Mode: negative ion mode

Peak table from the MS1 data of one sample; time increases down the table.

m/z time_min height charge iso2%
601.956 3.92 1.4e1 - -
876.183 3.93 5.8e1 - -
494.077 3.93 5.2e1 - -
557.023 3.94 6.3e1 - -
978.149 3.94 4.3e1 - -
477.390 3.94 3.8e1 - -
152.900 3.94 2.7e1 - -
580.969 3.94 1.3e1 - -
862.191 3.95 3.8e1 - -
495.067 3.95 3.8e1 - -
953.120 3.95 2.9e1 - -
739.206 3.97 3.3e1 - -
917.111 3.97 2.4e1 - -
577.164 3.97 5.5e1 - -
208.042 3.97 2.5e1 - -
206.060 3.98 6.3e1 - -
439.035 3.98 5.0e1 - -
907.085 3.98 2.9e1 - -
248.074 3.98 2.5e1 - -
474.007 3.98 2.2e1 - -
822.146 3.98 2.1e1 - -
722.126 3.99 5.2e1 - -
874.155 3.99 5.0e1 - -
826.143 3.99 4.4e1 - -
191.034 3.99 2.7e1 - -
441.051 3.99 1.8e1 - -
734.151 4.00 6.3e1 - -
779.191 4.00 5.6e1 - -
756.817 4.00 4.3e1 - -
209.050 4.00 4.2e1 - -
121.035 4.00 2.4e1 - -
538.046 4.00 1.1e1 - -
727.243 4.01 4.4e1 - -
1077.332 4.01 4.3e1 - -
769.218 4.01 4.2e1 - -
581.203 4.01 1.0e1 - -
115.923 4.01 8.9e0 - -
421.170 4.02 5.1e1 - -
358.037 4.02 1.4e1 - -
650.101 4.03 5.5e1 - -
161.046 4.03 4.0e1 - -
718.252 4.03 1.7e1 - -
195.070 4.04 5.6e1 - -
649.252 4.04 5.2e1 - -
207.033 4.04 1.5e1 - -
650.240 4.05 2.3e1 - -
206.983 4.06 1.3e1 - -
879.325 4.07 4.2e1 - -
116.932 4.07 3.9e1 - -
102.953 4.07 1.9e1 - -
179.060 4.07 1.3e1 - -
747.254 4.08 3.8e1 - -
145.933 4.08 1.0e1 - -
358.029 4.08 9.1e0 - -
784.134 4.08 1.4e1 - -
519.185 4.09 4.2e1 - -
748.284 4.09 7.9e0 - -
757.215 4.10 2.3e1 - -
103.923 4.10 1.3e1 - -
530.047 4.10 1.1e1 - -
162.983 4.11 1.2e1 - -
102.950 4.12 2.1e1 - -
763.301 4.14 1.2e1 - -
593.173 4.14 9.1e0 - -
711.247 4.14 6.1e0 - -
961.271 4.15 7.1e0 - -
657.175 4.16 4.0e1 - -
1359.373 4.17 4.2e1 - -
115.924 4.18 1.0e1 - -
1361.346 4.18 9.1e0 - -
117.932 4.18 8.1e0 - -
137.013 4.19 5.0e1 - -
286.060 4.19 2.8e1 - -
128.111 4.19 2.1e1 - -
390.132 4.19 1.5e1 - -
229.022 4.19 1.0e1 - -
270.011 4.19 2.7e1 - -
703.203 4.19 6.1e0 - -
209.049 4.20 6.2e1 - -
660.135 4.20 4.7e1 - -
133.019 4.20 2.7e1 - -
183.017 4.20 1.9e1 - -
624.197 4.20 9.1e0 - -
769.208 4.21 5.4e1 - -
533.167 4.21 4.9e1 - -
351.145 4.21 1.9e1 - -
164.049 4.21 1.7e1 - -
149.030 4.21 1.7e1 - -
813.319 4.22 4.4e1 - -
649.252 4.22 2.6e1 - -
679.259 4.22 2.3e1 - -
447.069 4.22 2.2e1 - -
146.943 4.22 1.0e1 - -
829.319 4.23 5.6e1 - -
102.953 4.23 2.0e1 - -
666.239 4.23 1.2e1 - -
181.020 4.23 1.1e1 - -
771.235 4.23 1.0e1 - -
389.131 4.25 6.5e1 - -
647.083 4.26 4.3e1 - -
777.249 4.26 4.3e1 - -
518.173 4.26 3.6e1 - -
1187.331 4.26 2.5e1 - -
447.096 4.26 2.0e1 - -
467.024 4.27 4.7e1 - -
160.045 4.27 4.6e1 - -
611.165 4.28 3.2e1 - -
403.099 4.28 2.4e1 - -
826.248 4.28 2.2e1 - -
335.051 4.29 7.0e1 - -
161.050 4.29 5.2e1 - -
610.165 4.29 5.0e1 - -
113.026 4.29 2.4e1 - -
159.034 4.29 1.3e1 - -
750.102 4.29 1.1e1 - -
303.116 4.29 9.1e0 - -
134.989 4.29 7.1e0 - -
101.027 4.30 5.0e1 - -
376.049 4.30 1.2e1 - -
662.212 4.30 5.1e1 1 -
693.074 4.30 4.9e1 - -
657.665 4.31 1.1e1 - -
121.033 4.31 8.1e0 - -
877.328 4.32 1.3e1 - -
137.012 4.33 5.1e1 - -
582.190 4.33 5.1e1 - -
206.974 4.33 1.4e1 - -
564.099 4.34 1.9e1 - -
623.165 4.35 5.8e1 - -
518.173 4.35 3.1e1 - -
118.999 4.35 1.2e1 - -
206.980 4.36 1.6e1 - -
173.879 4.36 1.5e1 - -
763.270 4.36 1.3e1 - -
441.288 4.36 6.7e1 - -
186.117 4.36 2.8e1 - -
826.253 4.36 1.9e1 - -
178.982 4.36 1.3e1 - -
174.882 4.36 8.1e0 - -
741.218 4.36 8.1e0 - -
852.152 4.37 4.1e1 - -
101.946 4.37 7.1e0 - -
358.045 4.37 6.5e0 - -
385.193 4.39 6.8e1 - -
611.194 4.39 4.2e1 - -
530.112 4.39 3.5e1 - -
102.950 4.39 2.4e1 - -
179.062 4.39 1.7e1 - -
729.246 4.39 1.2e1 - -
229.021 4.39 7.1e0 - -
183.022 4.41 1.7e1 - -
206.974 4.41 1.6e1 - -
112.988 4.41 8.1e0 - -
713.220 4.41 5.4e0 - -
145.936 4.42 1.0e1 - -
510.196 4.43 5.5e1 - -
134.991 4.43 1.1e1 - -
521.214 4.44 6.8e1 - -
359.152 4.44 4.2e1 - -
777.282 4.44 4.2e1 - -
567.052 4.44 1.1e1 - -
553.239 4.44 5.9e0 - -
329.146 4.45 5.5e1 - -
777.264 4.45 5.3e1 - -
223.065 4.45 3.1e1 - -
813.308 4.45 1.1e1 - -
145.932 4.45 9.0e0 - -
146.891 4.46 7.1e0 - -
193.055 4.46 6.1e0 - -
102.953 4.47 2.5e1 - -
178.982 4.47 9.1e0 - -
636.180 4.47 9.1e0 - -
103.924 4.49 1.2e1 - -
119.001 4.49 9.1e0 - -
487.104 4.49 7.1e0 - -
358.033 4.52 2.2e1 - -
196.891 4.52 1.1e1 - -
692.041 4.52 8.3e0 - -
958.153 4.53 7.4e1 - -
331.027 4.53 7.3e1 - -
957.141 4.53 6.9e1 - -
284.001 4.53 5.8e1 - -
1025.296 4.53 5.8e1 - -
875.180 4.53 5.2e1 - -
332.019 4.53 5.0e1 - -
797.338 4.53 4.8e1 - -
547.034 4.53 4.6e1 - -
532.989 4.53 4.5e1 - -
283.000 4.53 4.2e1 - -
495.070 4.53 4.1e1 - -
627.944 4.53 3.2e1 - -
527.054 4.53 2.4e1 - -
477.410 4.53 2.1e1 - -
1002.196 4.53 2.0e1 - -
135.973 4.53 1.5e1 - -
210.910 4.53 1.2e1 - -
466.078 4.54 2.8e1 - -
571.992 4.54 2.6e1 - -
544.079 4.54 2.6e1 - -
284.892 4.54 8.1e0 - -
